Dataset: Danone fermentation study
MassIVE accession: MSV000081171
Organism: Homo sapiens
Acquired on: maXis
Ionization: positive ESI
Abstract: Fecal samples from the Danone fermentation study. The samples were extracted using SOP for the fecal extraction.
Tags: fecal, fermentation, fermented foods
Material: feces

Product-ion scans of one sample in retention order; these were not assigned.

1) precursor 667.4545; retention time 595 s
81.031	3
87.044	4
117.091	7
175.132	5
186.122	4
215.146	3
233.170	3
267.177	4
311.215	3
363.909	3
365.138	7
499.366	6
603.412	3
648.114	3
648.449	3
665.126	3
665.357	3
665.468	3
665.796	3
667.459	100

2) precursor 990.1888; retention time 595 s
87.045	3
175.133	5
233.179	4
291.218	3
337.103	3
438.306	3
487.334	5
505.331	3
561.353	3
563.389	3
621.444	3
679.457	3
737.502	4
777.554	5
795.519	3
823.556	3
853.591	3
883.395	3
893.590	3
902.101	3
936.448	3
960.122	3
961.175	5
961.654	4
961.710	5
966.159	4
967.654	3
985.718	4
986.154	5
986.721	10
987.209	19
987.709	11
988.208	11
988.602	4
988.682	49
990.192	100

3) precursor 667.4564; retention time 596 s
81.029	2
99.081	3
117.091	5
175.133	3
186.124	3
247.830	4
267.166	2
273.179	2
286.858	2
325.199	3
331.212	2
337.108	2
351.226	2
387.248	2
438.293	6
447.295	3
466.299	2
467.309	2
664.458	2
665.120	2
665.460	4
665.812	7
665.951	3
667.457	100

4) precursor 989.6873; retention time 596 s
87.042	3
115.084	2
117.087	2
157.123	2
175.131	3
233.169	2
337.103	3
385.814	2
445.271	2
447.300	2
503.324	2
505.336	2
563.380	3
621.420	3
622.422	2
675.506	2
677.441	2
679.457	4
737.500	5
793.519	2
795.540	3
842.311	3
854.577	2
911.632	2
939.334	2
959.627	2
960.152	2
961.185	3
985.747	3
986.080	2
986.199	5
986.683	2
987.216	16
987.712	15
988.078	2
989.690	100

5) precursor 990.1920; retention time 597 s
87.043	2
117.090	3
175.135	1
186.125	2
311.184	1
313.214	1
371.241	2
389.245	3
505.337	2
563.375	1
621.418	2
622.425	1
679.470	2
680.471	2
737.499	3
793.539	2
795.555	3
796.543	3
797.543	1
826.283	1
853.581	2
854.587	1
902.114	2
903.136	2
961.186	2
966.174	2
969.694	3
986.185	3
986.512	1
986.705	5
987.124	2
987.220	14
987.709	15
988.220	9
988.681	39
990.190	100

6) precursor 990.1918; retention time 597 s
117.093	1
175.133	1
186.123	1
233.177	1
313.199	1
329.195	1
331.206	1
337.109	1
365.136	1
445.285	1
505.338	2
563.380	1
621.412	1
679.463	1
737.499	2
738.505	1
793.532	1
795.539	2
796.558	1
852.590	1
853.586	2
855.584	1
911.622	1
959.633	1
966.160	2
969.672	1
986.204	2
986.693	5
987.210	15
987.591	1
987.714	22
988.117	1
988.218	10
988.525	1
988.676	32
990.192	100

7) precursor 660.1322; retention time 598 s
81.030	22
99.079	15
101.094	13
115.075	14
117.092	38
175.132	31
186.126	12
215.142	14
247.154	28
248.165	19
267.175	20
273.188	31
313.200	23
325.223	14
331.226	15
337.107	11
345.231	15
349.202	12
380.749	11
387.230	20
389.256	18
408.257	13
409.264	16
438.289	26
447.298	26
466.301	17
467.312	15
496.334	17
505.333	12
603.437	13
621.407	15
657.441	99
657.550	20
657.773	100
658.114	44
658.488	20

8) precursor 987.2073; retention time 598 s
117.092	23
157.121	6
175.130	18
215.139	6
313.200	8
331.228	6
389.253	8
389.274	8
426.292	6
447.295	9
505.358	11
563.372	5
619.398	6
621.426	12
622.414	6
677.427	9
679.447	6
679.481	6
680.499	6
737.511	17
738.512	6
795.547	16
796.544	9
853.592	9
854.577	6
902.108	7
909.613	10
954.226	6
969.661	7
984.406	6
984.736	11
985.221	11
985.635	6
985.694	7
987.206	100

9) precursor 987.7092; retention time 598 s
87.044	18
115.073	9
117.090	15
157.122	8
175.130	9
233.175	7
244.166	7
313.200	6
337.099	6
389.253	8
447.294	11
505.336	16
506.341	6
534.385	6
561.345	6
563.380	18
621.425	11
622.431	15
678.447	8
679.460	18
680.461	7
737.508	22
738.505	13
795.542	17
796.552	8
853.592	7
965.655	8
983.735	6
984.698	12
985.246	11
985.430	6
985.670	6
985.742	10
986.095	8
986.192	28
987.711	100

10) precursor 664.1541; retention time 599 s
87.044	47
99.080	83
115.074	41
117.091	89
175.132	100
186.126	51
215.144	60
228.818	36
233.173	42
244.169	50
248.164	41
267.179	64
273.188	42
286.862	38
302.211	65
325.222	57
331.217	51
389.246	46
409.268	53
438.287	45
447.295	81
467.309	63
467.816	56
505.334	59
525.352	40
563.379	56
621.424	53
661.456	39

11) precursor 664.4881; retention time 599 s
81.031	86
87.043	46
101.095	45
117.090	98
175.131	57
186.123	71
215.144	55
233.173	51
247.830	99
248.165	47
267.174	76
273.185	42
305.871	45
325.219	87
351.224	45
363.912	49
380.247	56
380.746	51
389.248	55
409.271	52
438.293	92
438.786	64
447.292	92
467.307	69
496.332	75
505.334	93
563.378	100
621.420	72
660.130	42

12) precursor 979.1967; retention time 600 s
81.032	15
87.042	25
99.080	25
101.093	11
117.090	33
157.119	21
175.133	22
215.151	16
233.174	23
234.185	14
244.166	8
302.200	9
313.197	13
331.235	9
389.249	16
390.249	11
418.784	8
429.273	12
447.290	10
487.331	11
503.884	8
563.381	7
621.426	11
679.465	18
735.488	12
737.501	23
795.546	11
853.599	17
911.633	9
970.662	9
974.668	47
975.164	100
975.662	73
976.169	24
976.675	24
977.643	11
